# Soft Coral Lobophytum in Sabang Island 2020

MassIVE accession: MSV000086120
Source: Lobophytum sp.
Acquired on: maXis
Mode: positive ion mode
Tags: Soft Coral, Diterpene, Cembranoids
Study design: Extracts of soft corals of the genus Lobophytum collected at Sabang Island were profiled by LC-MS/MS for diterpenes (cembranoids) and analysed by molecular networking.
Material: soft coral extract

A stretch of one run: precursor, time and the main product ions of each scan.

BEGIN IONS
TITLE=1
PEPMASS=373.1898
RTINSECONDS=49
95.0178 7
105.0386 4
119.0563 5
120.0516 4
121.0725 3
133.0748 5
135.0524 4
147.0538 4
147.0911 4
153.0667 3
155.0598 3
157.0778 3
159.0943 3
165.0922 12
169.0777 3
171.0956 3
177.0677 4
195.0954 3
233.0618 4
233.0954 3
313.1698 3
315.1433 4
355.1789 9
355.9422 3
357.1568 4
357.1974 3
371.1733 23
373.1897 100
END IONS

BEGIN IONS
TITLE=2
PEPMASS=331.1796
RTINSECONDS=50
93.0365 56
105.0389 90
107.0564 67
109.0349 76
117.0398 39
119.0572 55
121.0717 47
123.0524 44
131.0580 80
133.0730 46
135.0549 75
142.0532 45
143.0598 92
145.0762 100
147.0548 49
147.0932 42
149.0718 58
157.0780 71
159.0572 49
159.0942 48
161.0720 62
163.0516 53
169.0775 49
171.0953 48
173.0731 66
175.0896 53
183.0950 59
197.1110 49
END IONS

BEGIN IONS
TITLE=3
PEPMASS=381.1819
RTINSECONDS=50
91.0206 53
105.0388 62
107.0548 71
109.0358 72
119.0571 68
121.0361 41
123.0523 59
125.0673 42
131.0581 61
133.0746 61
135.0533 100
143.0597 66
145.0767 57
147.0547 67
149.0719 67
157.0759 51
159.0559 42
161.0730 49
163.0513 65
169.0770 42
173.0747 56
175.0509 44
175.0898 43
177.0686 50
183.0947 47
185.0739 38
379.2018 42
381.1780 46
END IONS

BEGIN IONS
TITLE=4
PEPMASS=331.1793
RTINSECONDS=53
91.0213 43
105.0399 51
107.0546 45
119.0564 75
131.0582 42
133.0754 48
135.0538 44
143.0592 56
145.0759 100
147.0544 63
147.0910 50
149.0723 57
151.0508 39
155.0604 41
157.0760 73
159.0564 67
161.0734 79
163.0521 80
169.0784 57
171.0940 46
173.0720 45
175.0898 44
177.0674 46
183.0945 62
185.1108 47
187.0907 47
197.1130 41
203.0877 53
END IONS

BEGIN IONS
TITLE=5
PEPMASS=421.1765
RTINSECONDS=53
123.0150 15
133.0739 14
147.0552 17
161.0710 16
163.0495 14
166.0626 33
167.0701 25
203.0481 24
233.0992 18
288.0815 15
305.1253 20
317.1624 16
345.1546 14
357.1202 30
358.2320 19
361.1534 17
373.1556 19
375.1676 19
376.2424 15
387.1696 37
389.1841 51
391.1986 52
403.1659 32
404.1664 15
405.1799 17
419.1617 69
419.1972 97
421.1780 100
END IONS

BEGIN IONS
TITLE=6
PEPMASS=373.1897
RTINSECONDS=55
105.0378 4
121.0720 4
131.0592 3
145.0762 5
147.0560 4
149.0715 3
155.0611 4
157.0776 3
163.0488 6
165.0663 3
169.0779 3
173.0754 3
173.1140 4
189.0665 5
220.1109 4
233.0972 8
285.1316 3
297.9784 3
315.1459 4
343.1805 4
355.1816 3
356.2515 3
357.1591 6
358.1900 3
359.1724 3
371.1378 7
371.1765 30
373.1890 100
END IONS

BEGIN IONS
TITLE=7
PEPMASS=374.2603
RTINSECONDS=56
93.0376 3
95.0174 4
105.0386 5
107.0550 4
119.0566 5
131.0591 4
133.0726 4
145.0744 5
147.0552 6
149.0712 4
155.0628 4
157.0753 5
159.0578 4
161.0720 6
163.0511 4
169.0784 4
171.0936 4
173.0753 4
175.0899 4
185.0753 4
185.1108 4
189.0710 6
191.0850 3
311.1891 3
356.2497 8
357.1574 4
372.1743 4
374.2602 100
END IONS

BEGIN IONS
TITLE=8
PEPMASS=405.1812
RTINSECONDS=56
133.0744 7
147.0561 6
159.0930 5
161.0726 7
189.0692 5
203.0496 8
221.0585 6
247.1151 5
259.1134 7
285.0949 5
317.1247 6
331.1400 6
333.1601 5
343.1789 7
345.1567 7
357.1196 7
359.1710 7
371.1392 8
371.1734 6
373.1521 7
375.1685 6
385.1497 6
387.1719 20
389.1835 18
390.2116 37
403.1630 22
403.1985 17
405.1813 100
END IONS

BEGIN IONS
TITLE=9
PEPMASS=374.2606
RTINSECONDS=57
58.0281 3
105.0398 4
119.0575 5
131.0590 4
133.0756 7
135.0525 4
143.0591 4
145.0754 8
147.0550 5
157.0772 5
159.0565 4
159.0936 4
161.0739 6
163.0521 6
163.0889 3
171.0955 4
173.0742 7
175.0538 4
175.0875 4
177.0695 5
185.0740 3
191.0866 6
209.1144 3
311.1868 4
317.1613 6
356.2474 6
372.1785 4
374.2607 100
END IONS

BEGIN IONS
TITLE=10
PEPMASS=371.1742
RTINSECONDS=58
97.0327 7
105.0394 12
107.0556 8
109.0329 7
109.0702 7
119.0558 10
121.0745 7
123.0537 10
131.0572 8
133.0737 18
135.0547 8
145.0786 9
149.0704 9
157.0754 8
159.0937 9
161.0706 9
163.0513 11
171.0941 8
173.0749 12
175.0899 9
177.0699 11
187.0911 8
189.0696 8
189.1085 7
213.1088 10
355.1837 8
369.1572 9
371.1745 100
END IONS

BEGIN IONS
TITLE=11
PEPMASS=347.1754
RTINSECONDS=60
93.0369 52
95.0537 45
105.0391 75
107.0555 57
109.0348 54
119.0570 86
121.0731 47
131.0586 74
133.0744 60
135.0531 55
143.0615 51
145.0757 70
147.0547 63
149.0713 51
151.0506 48
157.0777 100
159.0567 56
159.0922 54
161.0727 63
163.0525 82
171.0935 50
173.0739 52
175.0539 40
175.0911 42
177.0698 44
183.0954 50
187.0920 52
189.0697 40
END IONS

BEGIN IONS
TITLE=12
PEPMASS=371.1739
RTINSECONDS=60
93.0379 6
95.0175 4
105.0383 5
107.0560 6
109.0358 6
109.0717 5
119.0578 5
121.0725 7
123.0534 5
133.0749 6
135.0522 7
145.0757 8
147.0935 5
149.0714 5
151.0498 4
159.0546 4
159.0924 9
161.0744 5
169.0757 6
171.0930 4
175.0912 4
177.0688 6
189.0711 4
233.1350 5
259.1174 4
369.1605 6
369.1945 5
371.1743 100
END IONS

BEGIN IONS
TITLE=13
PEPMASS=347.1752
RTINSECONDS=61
93.0377 53
105.0398 74
107.0550 59
109.0349 59
119.0574 100
121.0359 47
131.0578 99
133.0748 63
135.0537 99
143.0602 59
145.0759 51
147.0553 66
149.0717 59
157.0763 63
159.0556 59
159.0927 59
161.0721 88
163.0514 88
169.0791 59
171.0930 68
173.0732 59
175.0534 64
175.0880 52
177.0700 54
187.0907 48
195.0969 45
199.0921 64
347.1748 45
END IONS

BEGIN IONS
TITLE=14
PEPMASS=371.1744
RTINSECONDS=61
99.0119 4
105.0390 5
107.0550 8
109.0324 4
117.0414 5
121.0351 3
131.0583 7
133.0720 7
139.0501 3
143.0603 3
145.0758 7
149.0710 6
151.0506 4
157.0760 10
159.0921 4
161.0720 6
173.0686 4
175.0927 5
177.0673 4
183.0921 4
187.0903 4
189.0708 4
199.0901 4
233.1001 4
259.1151 3
355.1794 3
369.1621 7
371.1739 100
END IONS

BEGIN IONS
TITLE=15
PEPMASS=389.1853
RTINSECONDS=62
105.0392 2
145.0769 2
149.0736 2
157.0766 2
171.0935 2
177.0685 2
189.0689 3
191.0481 2
203.0503 2
205.0266 2
219.0787 3
233.0971 3
247.1166 4
257.1014 2
271.1159 2
315.1482 3
317.1600 7
331.1420 2
341.1622 9
343.1757 3
357.1573 5
361.1884 2
371.1728 9
372.1789 4
373.1519 2
373.1896 5
387.1703 18
389.1852 100
END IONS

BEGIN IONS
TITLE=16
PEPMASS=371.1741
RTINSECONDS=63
81.0347 5
99.0135 4
105.0406 5
107.0557 4
119.0141 3
119.0568 10
121.0355 6
121.0725 6
123.0521 4
133.0734 5
135.0512 4
135.0888 3
143.0597 4
145.0768 6
147.0890 4
149.0685 4
155.0615 3
157.0769 7
159.0580 5
159.0947 7
171.0923 4
175.0490 4
177.0669 5
189.0661 5
355.1840 4
369.1571 10
369.1948 4
371.1741 100
END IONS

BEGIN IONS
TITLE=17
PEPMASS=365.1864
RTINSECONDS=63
91.0214 44
93.0379 63
105.0394 85
107.0558 59
119.0569 94
121.0360 47
121.0736 52
123.0518 65
131.0587 82
133.0738 95
135.0544 84
143.0592 78
145.0757 100
147.0548 59
147.0914 49
149.0711 68
157.0775 78
159.0560 61
161.0727 83
163.0513 64
163.0892 44
165.0677 62
169.0770 65
171.0944 61
173.0730 67
175.0891 68
177.0676 49
213.1064 44
END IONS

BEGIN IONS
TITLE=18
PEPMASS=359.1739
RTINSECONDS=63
95.0192 4
105.0389 5
107.0552 7
109.0351 5
119.0569 8
121.0731 4
129.0419 3
131.0595 6
133.0723 4
135.0546 5
143.0595 5
145.0765 7
147.0548 4
157.0795 4
159.0921 4
161.0723 6
163.0527 4
169.0796 4
171.0957 5
183.0969 3
185.0747 4
187.0888 3
213.1060 4
217.0647 7
341.1609 4
357.1568 5
357.1919 9
359.1733 100
END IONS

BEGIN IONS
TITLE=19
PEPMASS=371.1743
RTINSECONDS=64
95.0170 4
97.0315 3
105.0391 7
111.0163 4
119.0572 7
125.0697 3
131.0578 3
133.0746 5
135.0576 6
143.0595 4
145.0747 5
147.0887 3
151.0566 3
159.0599 3
161.0700 4
171.0946 6
173.0735 6
175.0883 3
177.1038 3
183.0934 5
189.0675 7
197.1164 3
259.0854 3
273.1395 3
329.1588 5
355.1788 4
369.1582 8
371.1747 100
END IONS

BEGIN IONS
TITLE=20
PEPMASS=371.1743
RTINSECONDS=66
93.0359 5
107.0552 5
109.0349 5
119.0579 6
123.0523 4
133.0748 7
135.0915 3
137.0700 3
143.0590 5
145.0796 4
149.0717 6
161.0701 3
161.1080 4
165.0652 3
171.0937 3
173.0728 4
173.1078 4
175.0880 4
183.0959 5
187.0888 3
189.0690 5
259.1188 7
313.9304 3
341.1648 3
355.1868 6
369.1554 7
369.1935 7
371.1729 100
END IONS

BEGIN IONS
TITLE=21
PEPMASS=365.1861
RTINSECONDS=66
91.0212 53
93.0388 43
105.0398 73
107.0551 79
109.0349 72
119.0568 91
131.0589 70
133.0747 72
135.0534 100
137.0698 46
143.0596 56
145.0756 70
147.0543 63
149.0710 87
151.0516 51
157.0770 97
159.0570 71
159.0921 66
161.0725 74
165.0690 54
169.0778 50
171.0937 72
173.0736 57
175.0529 42
175.0892 43
177.0683 43
183.0936 61
199.0916 53
END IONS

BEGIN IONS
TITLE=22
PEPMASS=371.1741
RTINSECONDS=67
97.0342 4
99.0121 5
105.0395 5
107.0583 5
109.0344 6
121.0735 8
125.0650 4
135.0541 6
135.0919 4
143.0631 4
145.0755 5
147.0535 5
149.0708 8
151.0500 5
157.0757 5
159.0940 6
161.0704 4
165.0664 4
169.0769 4
170.0892 6
171.0935 4
189.0670 8
199.0966 4
259.1136 8
273.1300 6
328.2150 4
369.1556 11
371.1740 100
END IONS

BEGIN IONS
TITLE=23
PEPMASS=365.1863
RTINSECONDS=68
93.0372 72
105.0401 100
107.0555 61
109.0354 82
119.0571 80
123.0533 63
131.0572 56
133.0740 89
135.0533 80
143.0585 60
145.0758 94
147.0557 85
149.0715 52
151.0509 49
157.0776 54
159.0564 63
159.0922 72
161.0715 68
163.0503 56
165.0681 48
169.0784 68
171.0951 50
175.0523 52
175.0890 49
183.0942 68
187.0916 49
199.0918 50
201.1082 52
END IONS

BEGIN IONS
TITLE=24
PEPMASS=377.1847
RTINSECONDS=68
91.0214 10
105.0388 13
107.0562 11
119.0565 18
123.0521 10
131.0582 16
133.0737 13
135.0551 13
143.0613 13
145.0753 15
147.0543 10
157.0768 10
159.0557 14
159.0927 13
161.0708 12
163.0512 12
169.0765 11
173.1099 10
175.0903 10
187.0888 11
189.0677 12
197.1140 10
317.1644 12
339.1855 14
359.1756 33
375.1710 60
375.2028 72
377.1837 100
END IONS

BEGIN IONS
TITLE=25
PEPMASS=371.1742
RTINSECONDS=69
72.0088 8
83.0151 8
105.0401 10
107.0570 8
119.0570 9
121.0733 5
131.0598 7
133.0737 7
135.0551 6
137.0697 6
143.0589 5
149.0713 10
151.0510 6
159.0545 8
159.0915 8
167.0793 7
169.0785 6
171.0927 10
175.0880 8
259.1127 8
297.9708 5
299.1454 6
313.1333 6
355.1823 8
355.9459 5
369.1587 12
369.1997 6
371.1740 100
END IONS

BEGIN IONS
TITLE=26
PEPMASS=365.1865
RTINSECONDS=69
93.0374 40
95.0163 54
105.0390 100
107.0551 56
109.0351 81
119.0570 77
121.0370 40
123.0514 44
131.0580 77
133.0742 67
135.0528 63
137.0691 50
143.0599 67
145.0751 93
147.0563 61
149.0708 72
157.0767 57
159.0555 51
159.0930 49
161.0718 78
163.0513 53
165.0671 74
169.0796 41
171.0954 56
173.0737 40
175.0898 39
177.0680 50
185.0742 45
END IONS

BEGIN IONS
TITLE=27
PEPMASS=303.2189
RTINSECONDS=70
93.0388 39
95.0175 31
95.0542 40
105.0393 67
107.0557 100
119.0575 47
121.0722 52
123.0885 28
131.0582 35
133.0749 61
135.0559 28
135.0894 49
143.0592 47
145.0746 80
147.0908 37
149.0704 34
157.0755 49
159.0931 64
161.0732 29
161.1082 41
163.0900 31
171.0937 49
175.0896 73
175.1248 31
183.0974 30
185.1110 28
187.1268 36
211.1289 27
END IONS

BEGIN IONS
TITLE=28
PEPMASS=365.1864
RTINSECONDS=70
91.0221 77
93.0368 48
105.0399 88
107.0560 85
109.0352 69
119.0573 86
123.0522 87
131.0578 78
133.0737 71
135.0541 100
143.0595 74
145.0749 86
147.0548 58
147.0912 43
149.0710 91
151.0505 46
157.0764 64
159.0569 67
159.0933 61
161.0722 79
163.0516 46
163.0869 46
165.0665 68
173.0728 64
175.0535 59
177.0690 48
183.0916 44
195.0965 59
END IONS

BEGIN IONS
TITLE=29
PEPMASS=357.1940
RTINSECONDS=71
95.0173 7
105.0388 11
109.0346 10
119.0568 8
121.0358 11
121.0732 7
131.0587 8
133.0741 15
135.0545 14
145.0748 8
147.0541 11
151.0872 8
155.0612 9
156.0697 7
157.0775 11
159.0580 9
159.0902 7
163.0523 18
169.0788 9
171.0943 9
177.0686 7
187.0904 7
189.0654 7
195.0927 12
355.1438 9
355.1763 31
355.2152 13
357.1936 100
END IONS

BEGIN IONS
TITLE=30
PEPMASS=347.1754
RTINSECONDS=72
91.0218 71
95.0166 48
105.0390 87
107.0554 59
109.0348 55
119.0564 80
123.0535 65
131.0585 100
133.0748 52
135.0538 100
143.0599 86
145.0759 82
147.0549 92
149.0360 55
149.0707 84
155.0611 58
157.0777 89
159.0564 65
161.0718 83
163.0524 57
169.0776 60
173.0726 65
175.0536 49
177.0690 79
183.0947 58
187.0906 60
189.0704 48
195.0956 55
END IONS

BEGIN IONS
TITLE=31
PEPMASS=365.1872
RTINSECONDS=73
91.0207 49
95.0172 52
105.0397 65
107.0553 55
109.0348 49
119.0568 93
121.0352 47
121.0729 47
123.0521 68
131.0586 86
133.0741 50
135.0533 99
137.0698 46
143.0597 61
145.0751 92
147.0542 59
149.0706 59
155.0606 49
157.0778 58
161.0722 100
163.0514 58
169.0773 55
171.0938 59
173.0735 69
175.0553 45
175.0891 56
187.0897 52
195.0965 48
END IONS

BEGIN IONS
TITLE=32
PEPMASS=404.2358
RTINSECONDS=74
119.0571 3
124.0846 3
131.0598 4
133.0745 3
135.0534 3
145.0770 3
147.0550 3
161.0723 3
163.0502 2
171.0956 2
175.0528 4
177.0692 6
187.0908 3
189.0692 3
191.0776 4
192.0816 6
193.0894 7
204.0833 2
205.0905 8
215.0894 4
251.1101 6
330.2321 2
340.2155 6
358.2286 100
359.2321 24
360.2359 4
373.1514 4
387.1700 3
END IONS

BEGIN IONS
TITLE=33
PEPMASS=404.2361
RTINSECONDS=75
105.0391 3
119.0579 2
131.0569 2
133.0754 3
135.0541 2
143.0587 3
145.0758 3
147.0549 4
151.0514 3
157.0764 3
163.0522 4
173.0743 3
175.0537 4
177.0705 5
189.0706 2
191.0765 4
192.0812 6
193.0892 5
204.0821 3
205.0893 4
215.0879 4
233.0985 3
251.1092 4
340.2155 6
358.2282 100
359.2314 17
360.2357 3
387.1694 3
END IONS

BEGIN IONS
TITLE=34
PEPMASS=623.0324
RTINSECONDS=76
289.9296 4
329.9461 4
331.9436 7
351.9492 6
393.9643 16
413.9690 11
415.9659 9
455.9819 14
457.9801 4
475.9895 16
477.9843 28
540.0036 79
541.0086 9
558.0158 26
623.0314 100
END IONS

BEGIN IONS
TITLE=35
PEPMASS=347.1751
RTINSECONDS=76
93.0368 50
105.0396 99
107.0559 48
119.0563 66
123.0523 53
129.0430 50
131.0582 87
133.0745 57
135.0541 62
143.0600 80
145.0765 81
147.0559 56
149.0714 67
157.0766 86
159.0573 75
159.0939 59
161.0716 100
163.0519 89
169.0786 64
171.0943 56
173.0739 74
175.0519 64
175.0888 52
177.0678 47
183.0958 50
189.0696 49
197.1121 48
199.0914 47
END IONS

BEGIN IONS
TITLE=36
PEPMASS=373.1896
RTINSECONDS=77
93.0370 2
105.0380 3
107.0550 2
117.0414 2
131.0585 4
135.0543 2
136.0223 2
145.0763 4
161.0343 2
161.0711 4
171.0958 2
176.0544 2
177.0697 5
187.0669 2
189.0679 7
217.0675 6
233.0673 3
247.9194 2
259.1147 4
273.1319 5
317.1624 6
318.1675 2
329.1624 3
355.1810 4
357.1927 3
371.1759 34
371.2623 2
373.1903 100
END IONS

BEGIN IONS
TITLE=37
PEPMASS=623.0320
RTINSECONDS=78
289.9306 4
331.9427 7
351.9498 6
393.9636 16
413.9692 9
415.9659 8
455.9831 14
457.9779 4
475.9885 16
477.9857 29
478.9834 4
540.0037 80
541.0087 9
558.0143 22
623.0314 100
END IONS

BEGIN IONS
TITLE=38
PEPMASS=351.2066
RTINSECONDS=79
93.0376 26
105.0392 48
107.0557 39
109.0351 28
119.0573 63
121.0724 36
123.0522 37
131.0582 57
133.0742 45
135.0544 52
143.0598 30
145.0754 100
147.0558 26
147.0919 38
149.0714 34
157.0769 40
159.0560 30
159.0925 45
161.0730 50
169.0790 24
171.0943 48
173.0740 66
175.0890 52
185.1108 33
187.0913 35
199.0917 25
297.1721 30
349.1882 25
END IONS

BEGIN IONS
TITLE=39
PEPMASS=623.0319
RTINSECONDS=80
289.9284 5
331.9422 10
351.9496 6
353.9455 5
373.9560 4
393.9625 19
395.9607 4
413.9695 13
415.9641 10
455.9821 17
457.9782 4
475.9892 17
477.9842 34
540.0035 88
541.0059 11
558.0150 24
623.0314 100
END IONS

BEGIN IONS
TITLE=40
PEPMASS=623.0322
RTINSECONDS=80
269.9209 4
289.9295 5
331.9441 9
351.9505 6
393.9630 17
395.9598 4
413.9706 12
415.9664 8
455.9823 14
457.9799 5
475.9891 16
477.9846 30
540.0037 79
541.0061 9
558.0150 26
623.0319 100
END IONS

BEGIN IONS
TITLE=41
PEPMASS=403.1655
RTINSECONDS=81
105.0392 5
119.0565 4
145.0758 4
147.0557 4
157.0785 5
163.0507 6
169.0777 4
173.0742 4
175.0524 7
177.0682 8
189.0670 5
192.0815 10
193.0880 8
204.0868 5
205.0914 7
271.0795 24
272.0815 4
340.2164 11
343.1829 5
357.1203 8
358.2282 100
359.2322 29
369.1606 5
371.1400 6
373.1544 7
387.1720 6
401.1836 7
403.1642 23
END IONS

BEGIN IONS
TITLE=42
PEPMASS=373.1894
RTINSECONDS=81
93.0380 4
95.0516 3
105.0403 3
119.0556 5
131.0590 4
143.0607 4
159.0560 3
161.0346 3
163.0501 5
165.0278 3
171.0926 3
177.0682 5
183.0681 3
185.0710 3
189.0676 3
203.0475 3
217.0648 4
218.0735 3
247.1132 5
259.1165 7
273.1327 3
317.1638 3
327.1447 4
355.1798 4
357.1558 8
357.1989 5
371.1745 35
373.1895 100
END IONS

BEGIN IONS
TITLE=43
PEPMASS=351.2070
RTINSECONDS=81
93.0368 53
105.0398 78
107.0550 64
109.0346 56
119.0568 100
121.0359 39
121.0721 61
131.0584 54
133.0740 67
135.0536 80
143.0595 67
145.0764 92
147.0570 53
147.0916 57
149.0697 69
151.0500 46
157.0762 68
159.0930 64
161.0727 49
163.0877 53
169.0777 41
171.0933 58
173.0735 79
173.1095 45
175.0895 46
185.1124 42
187.0887 45
349.1836 46
END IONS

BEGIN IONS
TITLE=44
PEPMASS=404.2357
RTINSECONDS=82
96.0490 4
105.0389 4
119.0570 5
131.0575 4
145.0753 4
151.0511 3
155.0626 3
157.0773 4
163.0497 5
171.0936 3
173.0735 4
175.0529 5
177.0691 6
188.0227 4
191.0799 4
192.0807 9
193.0891 7
204.0815 3
205.0898 10
206.0980 3
215.0888 5
233.0968 3
271.0804 15
272.0836 3
340.2175 6
358.2283 100
359.2307 24
373.1560 5
END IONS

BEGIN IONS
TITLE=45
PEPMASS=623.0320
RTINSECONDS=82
125.9643 4
269.9225 4
289.9296 5
331.9431 9
351.9498 7
353.9462 4
373.9575 4
393.9633 18
395.9596 4
413.9693 10
415.9666 12
455.9838 17
457.9798 7
475.9900 19
477.9857 31
540.0039 82
541.0056 9
558.0162 27
559.0175 4
623.0319 100
END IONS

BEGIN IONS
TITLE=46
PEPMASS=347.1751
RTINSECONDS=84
95.0178 51
105.0393 100
107.0554 66
119.0563 81
121.0352 49
121.0732 52
123.0523 47
131.0581 90
133.0747 68
135.0534 95
143.0594 79
145.0393 60
145.0755 98
147.0555 72
149.0713 74
155.0624 47
157.0767 78
159.0556 58
159.0928 59
161.0726 72
163.0510 59
169.0785 84
171.0938 67
173.0746 57
175.0529 82
177.0684 63
199.0926 45
347.1711 64
END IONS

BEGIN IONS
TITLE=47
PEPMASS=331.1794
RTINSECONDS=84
91.0228 47
95.0175 42
105.0398 93
107.0548 56
109.0358 68
119.0565 88
131.0584 63
133.0397 42
133.0734 100
135.0537 45
143.0596 74
145.0768 68
147.0549 69
147.0924 54
149.0708 64
157.0766 60
159.0567 58
159.0942 59
161.0726 83
163.0542 44
169.0783 47
171.0933 60
173.0736 67
175.0898 66
183.0948 60
185.1099 47
195.0977 48
197.1130 46
END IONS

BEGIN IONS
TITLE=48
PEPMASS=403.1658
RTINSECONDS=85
119.0558 6
135.0536 5
163.0495 7
171.0935 5
173.0739 5
177.0673 5
188.0240 19
189.0694 7
192.0827 5
219.0454 9
233.0955 10
256.0889 6
259.1141 5
271.0797 100
272.0826 17
284.1241 10
299.1135 11
343.1425 5
357.1220 12
358.2294 30
359.1765 6
359.2311 9
369.1562 13
371.1406 13
373.1524 13
387.1736 7
401.1846 7
403.1668 30
END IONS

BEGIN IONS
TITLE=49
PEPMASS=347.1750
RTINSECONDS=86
91.0220 48
93.0369 41
95.0175 43
105.0396 63
107.0552 42
119.0569 73
123.0523 43
131.0588 59
133.0744 55
135.0543 58
143.0602 45
145.0756 83
147.0560 55
149.0706 56
157.0777 75
159.0929 43
161.0729 59
163.0510 100
169.0789 58
171.0939 41
173.0731 77
175.0527 45
175.0916 63
177.0693 57
183.0965 43
185.0763 45
189.0702 50
199.0923 42
END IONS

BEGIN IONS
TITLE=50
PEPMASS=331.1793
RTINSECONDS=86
93.0375 55
95.0177 47
105.0397 95
107.0560 66
119.0572 98
121.0361 56
123.0522 69
131.0584 84
133.0744 72
135.0542 66
143.0603 67
145.0743 100
147.0547 83
149.0710 78
157.0762 83
159.0565 53
159.0925 73
161.0726 82
163.0516 53
169.0781 61
171.0936 85
173.0731 66
177.0693 52
183.0957 58
185.1107 48
187.0897 52
197.1114 48
213.1094 48
END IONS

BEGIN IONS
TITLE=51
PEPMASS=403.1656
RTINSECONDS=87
107.0561 7
169.0775 7
175.0495 10
177.0706 8
188.0233 24
189.0691 11
219.0444 14
221.0597 12
233.0983 23
247.1144 6
269.0983 7
271.0793 100
272.0835 17
299.1136 8
357.1213 18
358.2262 23
359.1385 7
359.1723 11
369.1573 14
371.1357 16
371.1732 9
372.1413 8
373.1500 16
385.1546 9
387.1704 17
401.1510 11
401.1860 12
403.1662 62
END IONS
